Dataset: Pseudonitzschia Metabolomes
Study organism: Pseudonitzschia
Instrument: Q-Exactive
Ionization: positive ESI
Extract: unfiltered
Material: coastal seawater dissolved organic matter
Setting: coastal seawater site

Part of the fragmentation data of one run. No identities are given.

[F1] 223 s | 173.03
m/z (Th)|Relative
97.0077|3
99.0033|11
122.0193|65
132.0036|20
150.0143|100
173.0300|3

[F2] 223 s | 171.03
m/z (Th)|Relative
78.9973|10
97.0077|77
102.0131|3
120.0237|45
130.0081|59
148.0186|100

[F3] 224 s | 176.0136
m/z (Th)|Relative
78.9972|5
97.0077|26
106.9920|41
125.0025|100
130.0079|2
148.0185|5
158.0030|23
166.0291|3
176.0135|15

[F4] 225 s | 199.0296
m/z (Th)|Relative
78.9972|4
97.0076|19
106.9919|43
125.0025|100
148.0185|3
158.0029|45
176.0134|28

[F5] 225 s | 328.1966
m/z (Th)|Relative
87.0442|3
89.0599|25
117.0548|100
133.0861|17
161.0813|8
177.1125|6
224.0917|2
310.1290|3
311.1707|14
328.1943|6

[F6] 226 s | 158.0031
m/z (Th)|Relative
78.9972|13
97.0076|45
106.9919|56
125.0024|100
158.0028|2

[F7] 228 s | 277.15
m/z (Th)|Relative
161.0965|6
194.9664|8
201.0704|14
203.1069|6
212.9467|9
230.9568|13
236.0140|10
245.1287|100
259.1060|8
259.1409|6

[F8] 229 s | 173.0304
m/z (Th)|Relative
97.0077|3
99.0033|11
122.0193|65
132.0037|20
150.0143|100
173.0302|3

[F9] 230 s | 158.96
m/z (Th)|Relative
78.9973|9
97.0077|57
106.9921|37
107.9954|11
125.0027|100
126.0060|31
128.9509|9
135.9455|4
146.9615|8
153.9561|4

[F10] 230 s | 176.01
m/z (Th)|Relative
78.9972|5
97.0077|26
106.9920|40
125.0026|100
130.0079|3
148.0186|5
158.0030|23
166.0292|3
176.0135|15

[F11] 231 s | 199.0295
m/z (Th)|Relative
78.9972|4
97.0077|19
106.9920|42
125.0026|100
148.0186|3
158.0030|45
176.0135|28

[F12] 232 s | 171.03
m/z (Th)|Relative
78.9973|10
97.0077|79
102.0131|3
120.0237|46
130.0081|58
148.0186|100

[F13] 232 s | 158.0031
m/z (Th)|Relative
78.9972|13
97.0076|45
106.9919|56
125.0024|100
158.0028|2

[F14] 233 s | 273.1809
m/z (Th)|Relative
96.0809|6
111.0442|9
114.0915|100
115.0754|4
129.0547|4
131.1180|5
206.1179|4
224.1286|7
241.1550|21
273.1811|11

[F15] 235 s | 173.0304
m/z (Th)|Relative
97.0077|3
99.0034|11
122.0194|65
132.0037|20
150.0144|100
173.0302|3

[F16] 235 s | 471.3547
m/z (Th)|Relative
100.1122|21
114.0916|3
182.1540|4
209.1653|13
210.1493|15
227.1761|5
228.1595|5
245.1861|4
453.3448|8
471.3547|100

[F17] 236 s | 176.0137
m/z (Th)|Relative
78.9972|5
97.0077|26
106.9920|41
125.0026|100
130.0079|3
148.0186|6
158.0030|23
166.0292|3
176.0135|15

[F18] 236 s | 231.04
m/z (Th)|Relative
83.0494|8
166.9714|10
171.0234|8
173.0392|33
177.0705|9
189.0340|24
191.0497|57
201.0341|27
205.0655|23
217.0293|100

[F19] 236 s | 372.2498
m/z (Th)|Relative
100.1122|12
128.0707|16
182.1542|25
210.1492|100
227.1757|13
228.1600|20
337.1289|11
337.2121|47
354.2381|18
355.2219|22

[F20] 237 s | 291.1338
m/z (Th)|Relative
124.0759|31
215.1185|24
217.1004|7
228.1031|8
245.1289|96
246.1126|10
259.1082|8
273.1237|36
274.1073|16
291.1338|100

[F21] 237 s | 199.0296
m/z (Th)|Relative
78.9972|4
97.0076|18
106.9919|42
125.0025|100
148.0185|3
158.0029|44
176.0134|27

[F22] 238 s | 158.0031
m/z (Th)|Relative
78.9971|12
97.0075|44
106.9918|55
125.0023|100
158.0028|2

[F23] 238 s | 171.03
m/z (Th)|Relative
78.9973|10
97.0077|80
102.0131|3
120.0237|46
130.0081|57
148.0186|100

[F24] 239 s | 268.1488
m/z (Th)|Relative
117.0548|15
187.0912|15
205.1019|3
227.0499|2
227.1224|8
245.0637|2
245.1331|100
250.1067|2
268.1497|16

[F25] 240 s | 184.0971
m/z (Th)|Relative
96.0810|2
110.0602|10
122.0966|3
124.0759|100
138.0915|23
152.0709|2
166.0865|25
184.0973|54

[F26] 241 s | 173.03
m/z (Th)|Relative
97.0077|3
99.0033|11
122.0194|64
132.0037|20
150.0144|100
173.0302|3

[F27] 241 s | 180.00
m/z (Th)|Relative
116.0019|2
138.0548|4
152.0709|2
152.1067|2
156.9870|98
162.0550|3
162.0912|3
174.9851|100
180.0027|3

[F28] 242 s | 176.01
m/z (Th)|Relative
78.9972|5
97.0077|26
106.9920|40
125.0025|100
130.0079|2
148.0186|6
158.0030|23
166.0291|3
176.0135|15

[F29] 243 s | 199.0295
m/z (Th)|Relative
78.9972|4
97.0076|19
106.9919|43
125.0025|100
148.0185|3
158.0029|45
176.0134|27

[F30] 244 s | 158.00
m/z (Th)|Relative
78.9972|14
97.0076|44
106.9919|55
125.0024|100
158.0028|2

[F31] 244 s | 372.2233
m/z (Th)|Relative
87.0441|3
89.0599|29
117.0548|100
133.0861|22
161.0812|11
177.1125|6
355.1971|11
372.2205|4

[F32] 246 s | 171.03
m/z (Th)|Relative
78.9973|10
97.0077|77
102.0131|3
120.0237|45
130.0081|58
148.0186|100

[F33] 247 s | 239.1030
m/z (Th)|Relative
133.0761|13
137.0709|4
147.0555|6
161.0713|5
165.0663|3
179.0819|16
193.0982|6
207.0769|100
221.0927|79
239.1040|32

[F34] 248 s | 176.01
m/z (Th)|Relative
78.9972|5
97.0077|26
106.9920|39
125.0025|100
130.0079|2
148.0186|6
158.0030|24
166.0291|3
176.0135|15

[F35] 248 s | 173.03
m/z (Th)|Relative
97.0077|3
99.0034|11
122.0194|65
132.0037|20
150.0144|100
173.0302|2

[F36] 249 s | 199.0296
m/z (Th)|Relative
78.9972|4
97.0077|19
106.9920|43
125.0025|100
148.0186|3
158.0030|45
176.0135|27

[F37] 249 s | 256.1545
m/z (Th)|Relative
96.0809|60
97.0649|6
114.0915|100
129.0912|26
178.1229|17
180.1386|6
206.1179|40
224.1286|35
228.1598|35
256.1516|8

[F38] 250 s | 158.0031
m/z (Th)|Relative
78.9971|12
97.0076|44
106.9918|55
125.0024|100
158.0028|2

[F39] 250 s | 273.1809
m/z (Th)|Relative
96.0809|57
114.0915|100
128.0707|19
129.0911|42
178.1228|15
206.1178|54
224.1286|89
228.1597|38
256.1545|95
273.1807|19

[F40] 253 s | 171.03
m/z (Th)|Relative
78.9973|10
97.0077|77
102.0131|3
120.0237|45
130.0081|57
148.0186|100

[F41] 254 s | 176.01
m/z (Th)|Relative
78.9972|5
97.0076|26
106.9919|39
125.0025|100
130.0078|2
148.0185|6
158.0030|23
166.0291|3
176.0134|15

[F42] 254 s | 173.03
m/z (Th)|Relative
97.0077|3
99.0033|11
122.0194|64
132.0037|20
150.0143|100
173.0298|2

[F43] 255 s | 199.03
m/z (Th)|Relative
78.9972|4
97.0076|18
106.9919|43
125.0025|100
148.0186|3
158.0030|46
176.0135|28

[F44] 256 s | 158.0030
m/z (Th)|Relative
78.9972|14
97.0076|46
106.9919|56
125.0024|100
158.0029|2

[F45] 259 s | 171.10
m/z (Th)|Relative
78.9973|10
83.0857|11
97.0077|84
102.0130|4
107.0856|3
120.0237|49
130.0080|56
148.0186|100

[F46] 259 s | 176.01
m/z (Th)|Relative
78.9972|5
97.0076|26
106.9919|40
125.0025|100
130.0078|2
148.0185|6
158.0030|23
166.0291|4
176.0134|15

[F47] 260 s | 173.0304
m/z (Th)|Relative
97.0077|3
99.0033|12
122.0193|65
132.0036|20
150.0143|100
173.0301|3

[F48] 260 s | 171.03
m/z (Th)|Relative
78.9973|11
83.0857|4
97.0077|81
102.0130|3
120.0237|47
130.0080|58
148.0186|100

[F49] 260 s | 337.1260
m/z (Th)|Relative
150.0777|100
231.1004|4
273.1133|4
273.1457|3
291.1240|5
301.1441|4
319.1200|6
319.1590|4
319.2068|4
337.1301|19

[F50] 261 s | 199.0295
m/z (Th)|Relative
78.9972|4
97.0076|19
106.9919|43
125.0025|100
148.0185|3
158.0029|45
176.0134|27

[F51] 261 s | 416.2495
m/z (Th)|Relative
87.0443|4
89.0599|34
117.0548|100
133.0861|25
161.0812|12
177.1127|7
399.2223|8

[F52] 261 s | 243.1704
m/z (Th)|Relative
81.0701|11
98.0965|37
99.0805|9
100.0757|7
111.0442|6
116.1071|15
128.0707|9
198.1490|68
226.1441|100
243.1705|8

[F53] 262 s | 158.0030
m/z (Th)|Relative
78.9972|13
97.0076|45
106.9919|55
125.0024|100
158.0028|2

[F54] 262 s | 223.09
m/z (Th)|Relative
150.9763|3
163.1119|4
166.9714|7
167.0705|4
176.9806|2
178.9713|100
184.9819|2
194.9663|17
196.9818|4
199.9969|2

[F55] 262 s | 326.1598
m/z (Th)|Relative
95.0857|34
161.0964|20
175.1120|32
193.1227|19
202.1229|18
203.1069|29
248.1283|23
266.1387|15
280.1544|51
326.1600|100

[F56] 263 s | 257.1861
m/z (Th)|Relative
81.0701|7
98.0965|100
100.0758|6
128.0707|8
180.1385|5
208.1334|20
212.1647|11
222.1492|5
225.1600|5
240.1596|17

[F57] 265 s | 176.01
m/z (Th)|Relative
78.9972|5
97.0077|26
106.9920|41
125.0025|100
130.0079|3
148.0186|6
158.0030|23
166.0291|4
176.0135|14

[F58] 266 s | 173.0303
m/z (Th)|Relative
97.0077|3
99.0033|11
122.0193|65
132.0037|20
150.0143|100
173.0302|3

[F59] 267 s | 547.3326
m/z (Th)|Relative
87.0443|15
89.0599|100
107.0706|4
131.0705|4
133.0861|62
177.1124|14
447.3455|4

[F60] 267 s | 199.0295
m/z (Th)|Relative
78.9972|4
97.0076|20
106.9919|44
125.0025|100
148.0185|3
158.0030|45
176.0134|27

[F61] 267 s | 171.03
m/z (Th)|Relative
78.9973|10
97.0077|80
102.0130|4
111.0442|4
120.0237|47
130.0080|59
148.0186|100

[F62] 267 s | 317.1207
m/z (Th)|Relative
81.0700|3
95.0859|3
105.0698|3
109.0648|3
157.1018|3
271.0752|3
271.1350|4
285.1231|3
299.1343|4
317.1208|100

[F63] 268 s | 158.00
m/z (Th)|Relative
78.9971|13
97.0075|47
106.9918|56
125.0024|100
158.0028|2

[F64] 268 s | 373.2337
m/z (Th)|Relative
100.1124|8
111.0443|7
114.0915|100
182.1543|17
210.1492|53
228.1598|14
242.1392|16
337.2129|18
355.2242|14
373.2308|20

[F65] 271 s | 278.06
m/z (Th)|Relative
109.0650|2
193.0443|30
194.9662|3
209.0394|50
219.0234|6
237.0341|100
255.0451|2
255.0811|3
260.0509|2
260.1293|3

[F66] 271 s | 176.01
m/z (Th)|Relative
78.9972|5
97.0077|26
106.9920|40
125.0025|100
130.0079|3
148.0185|6
158.0030|23
166.0292|4
176.0135|15

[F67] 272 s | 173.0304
m/z (Th)|Relative
97.0077|3
99.0033|11
122.0194|65
132.0037|20
150.0143|100
173.0298|3

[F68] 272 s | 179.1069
m/z (Th)|Relative
91.0543|5
93.0700|9
105.0701|10
107.0857|22
119.0857|5
121.0650|4
133.1014|48
136.0464|5
161.0964|25
179.1069|100

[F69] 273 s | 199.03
m/z (Th)|Relative
78.9972|4
97.0077|19
106.9920|43
125.0025|100
148.0185|3
158.0030|44
176.0135|27

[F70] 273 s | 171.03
m/z (Th)|Relative
78.9973|10
97.0077|78
102.0130|3
120.0237|47
130.0080|58
148.0186|100

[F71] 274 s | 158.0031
m/z (Th)|Relative
78.9972|14
97.0076|45
106.9919|55
125.0024|100
158.0029|2

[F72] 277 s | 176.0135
m/z (Th)|Relative
78.9972|5
97.0077|26
106.9920|40
125.0026|100
130.0079|3
148.0186|6
158.0031|22
166.0292|4
176.0136|14

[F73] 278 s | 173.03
m/z (Th)|Relative
97.0078|3
99.0034|11
122.0194|66
132.0037|20
150.0144|100
173.0303|3

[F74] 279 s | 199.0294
m/z (Th)|Relative
78.9972|4
97.0076|19
106.9919|44
125.0025|100
148.0185|3
158.0030|44
176.0135|26

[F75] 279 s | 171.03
m/z (Th)|Relative
78.9973|10
97.0077|78
102.0131|3
120.0237|46
130.0080|58
148.0186|100

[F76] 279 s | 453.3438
m/z (Th)|Relative
100.1122|27
139.0867|3
182.1541|9
209.1651|29
210.1491|24
226.1918|10
326.2802|5
336.2283|9
435.3335|34
453.3441|100

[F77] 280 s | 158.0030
m/z (Th)|Relative
78.9972|13
97.0076|44
106.9919|55
125.0025|100
158.0029|2

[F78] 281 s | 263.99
m/z (Th)|Relative
173.0061|4
178.9714|14
194.9663|4
222.9615|100
235.9930|5
240.9719|23
241.1048|4
254.0036|3
263.9878|3

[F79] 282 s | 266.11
m/z (Th)|Relative
133.1014|15
182.0498|100
193.1227|18
196.9620|32
214.9726|29
224.9567|15
242.9676|14
243.0808|11
248.0964|19
266.1075|68

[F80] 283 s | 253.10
m/z (Th)|Relative
105.0006|3
107.0469|100
147.0443|3
147.0807|4
177.0890|23
193.0845|3
195.0996|8
222.9620|4
224.9656|9
235.1321|3

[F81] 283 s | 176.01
m/z (Th)|Relative
78.9972|5
97.0077|26
106.9920|40
125.0026|100
130.0079|3
148.0186|6
158.0031|23
166.0292|4
176.0135|15

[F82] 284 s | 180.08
m/z (Th)|Relative
116.0019|1
156.9871|17
162.0547|1
174.9851|14
174.9981|2
180.0810|100

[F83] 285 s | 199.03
m/z (Th)|Relative
78.9972|4
97.0077|19
106.9920|45
125.0025|100
148.0186|3
158.0030|45
171.1576|7
176.0135|27

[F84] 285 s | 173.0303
m/z (Th)|Relative
97.0077|3
99.0034|12
122.0194|67
132.0037|21
150.0144|100
173.0302|3

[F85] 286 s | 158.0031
m/z (Th)|Relative
78.9972|13
97.0076|45
106.9919|56
125.0025|100
158.0029|2

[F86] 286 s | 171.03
m/z (Th)|Relative
78.9973|10
97.0077|76
102.0131|3
111.0806|5
120.0237|46
130.0081|57
148.0186|100

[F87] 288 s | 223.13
m/z (Th)|Relative
150.9763|3
163.1119|6
166.9714|6
167.0706|3
176.9807|2
178.9713|100
194.9662|16
196.9818|5
205.1223|2
223.1329|7

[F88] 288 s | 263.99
m/z (Th)|Relative
173.0060|4
178.9714|14
194.9664|3
222.9615|100
235.9929|5
240.9719|23
241.1050|4
254.0032|3
263.9878|2

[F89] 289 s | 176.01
m/z (Th)|Relative
78.9972|5
97.0076|26
106.9920|41
125.0025|100
130.0078|2
148.0185|7
158.0030|23
166.0291|4
176.0135|15

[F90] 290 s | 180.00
m/z (Th)|Relative
97.9914|3
116.0020|4
152.0709|2
156.9870|100
162.0546|3
174.9850|75
174.9980|14
180.0031|2

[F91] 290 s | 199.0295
m/z (Th)|Relative
78.9972|4
97.0076|19
106.9919|44
125.0025|100
148.0185|3
158.0029|46
176.0134|26

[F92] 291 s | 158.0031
m/z (Th)|Relative
78.9971|11
97.0076|44
106.9918|53
125.0024|100
158.0028|2

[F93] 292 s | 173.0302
m/z (Th)|Relative
97.0077|3
99.0033|11
122.0193|66
132.0036|20
150.0143|100
173.0301|3

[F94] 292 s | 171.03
m/z (Th)|Relative
78.9972|11
97.0077|76
102.0130|3
120.0237|46
130.0080|58
148.0186|100

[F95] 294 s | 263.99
m/z (Th)|Relative
173.0060|5
178.9714|14
194.9662|3
222.9615|100
235.9930|5
240.9719|24
241.1046|4
254.0032|3

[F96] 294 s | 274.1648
m/z (Th)|Relative
96.0809|36
114.0915|100
129.0912|22
166.9954|15
182.9902|16
206.1179|32
224.1286|51
228.1599|26
251.0891|13
256.1544|37

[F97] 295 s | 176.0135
m/z (Th)|Relative
78.9972|5
97.0077|25
106.9920|39
125.0025|100
130.0079|3
148.0186|7
158.0030|23
166.0292|4
176.0135|15

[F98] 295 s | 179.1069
m/z (Th)|Relative
91.0543|6
93.0700|9
105.0701|11
107.0857|21
119.0857|6
133.1013|49
136.0466|5
151.1120|5
161.0964|26
179.1068|100

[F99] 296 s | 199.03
m/z (Th)|Relative
78.9972|4
97.0076|19
106.9919|43
125.0025|100
148.0185|3
158.0030|46
176.0134|28

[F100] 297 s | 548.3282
m/z (Th)|Relative
87.0443|5
89.0598|43
117.0548|100
133.0860|26
161.0812|11
177.1128|8

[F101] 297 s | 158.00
m/z (Th)|Relative
78.9972|12
97.0076|45
106.9919|55
125.0024|100
158.0028|2

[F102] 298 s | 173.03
m/z (Th)|Relative
97.0077|3
99.0033|12
122.0193|67
132.0036|20
150.0143|100
173.0302|3

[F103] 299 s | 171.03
m/z (Th)|Relative
78.9973|12
83.0857|9
97.0077|78
102.0130|4
107.0856|4
120.0237|47
130.0080|58
148.0186|100

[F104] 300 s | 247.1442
m/z (Th)|Relative
100.0758|11
128.0707|17
174.0916|14
174.1280|10
202.0814|23
202.1228|100
212.1074|8
230.0763|24
230.1177|31
247.1449|73

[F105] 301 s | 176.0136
m/z (Th)|Relative
78.9972|5
97.0076|26
106.9920|40
125.0025|100
130.0078|3
148.0185|7
158.0030|24
166.0291|5
176.0135|15

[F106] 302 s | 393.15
m/z (Th)|Relative
253.0400|21
282.0999|21
301.1429|24
329.1393|35
333.0162|23
347.1112|22
347.1504|25
357.1348|24
375.1453|41
393.1539|100

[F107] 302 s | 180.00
m/z (Th)|Relative
97.9913|2
116.0023|3
156.9870|100
174.9850|79
174.9980|12
180.0028|3

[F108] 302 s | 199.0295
m/z (Th)|Relative
78.9972|4
97.0076|20
106.9919|45
125.0025|100
148.0185|3
158.0029|44
176.0134|26

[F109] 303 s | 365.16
m/z (Th)|Relative
241.1229|36
255.1384|29
259.1334|27
301.1435|50
305.0206|34
319.1551|33
329.1393|43
333.0175|34
347.1508|58
365.1598|100

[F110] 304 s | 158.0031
m/z (Th)|Relative
78.9972|13
97.0076|45
106.9919|55
125.0024|100
158.0029|2

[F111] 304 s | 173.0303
m/z (Th)|Relative
97.0077|3
99.0033|12
122.0193|65
132.0036|21
150.0143|100
173.0302|3

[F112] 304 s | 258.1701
m/z (Th)|Relative
81.0702|10
98.0966|100
111.0442|4
130.1228|10
180.1384|4
208.1336|11
212.1648|13
222.1493|5
226.1438|5
240.1597|16

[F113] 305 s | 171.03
m/z (Th)|Relative
78.9973|11
97.0077|79
102.0130|4
120.0237|47
130.0080|58
148.0186|100

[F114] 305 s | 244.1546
m/z (Th)|Relative
81.0702|17
84.0810|5
98.0966|34
99.0806|11
114.0916|4
116.1072|16
128.0708|7
198.1492|79
226.1442|100
244.1518|4

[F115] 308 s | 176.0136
m/z (Th)|Relative
78.9972|5
97.0076|27
106.9919|40
125.0025|100
130.0079|3
148.0185|7
158.0030|23
166.0291|4
176.0135|15

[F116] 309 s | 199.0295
m/z (Th)|Relative
78.9971|4
97.0076|19
106.9919|43
125.0024|100
130.0077|2
148.0184|3
158.0029|44
176.0133|26

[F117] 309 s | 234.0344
m/z (Th)|Relative
78.9973|4
97.0078|26
105.0336|18
183.0234|7
185.0391|4
201.0341|22
210.9512|7
211.0185|43
229.0291|100
234.0345|5

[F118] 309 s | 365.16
m/z (Th)|Relative
152.0708|44
173.0965|31
283.1339|29
287.1280|27
301.1182|34
301.1462|43
319.1552|36
329.1387|47
347.1494|63
365.1605|100
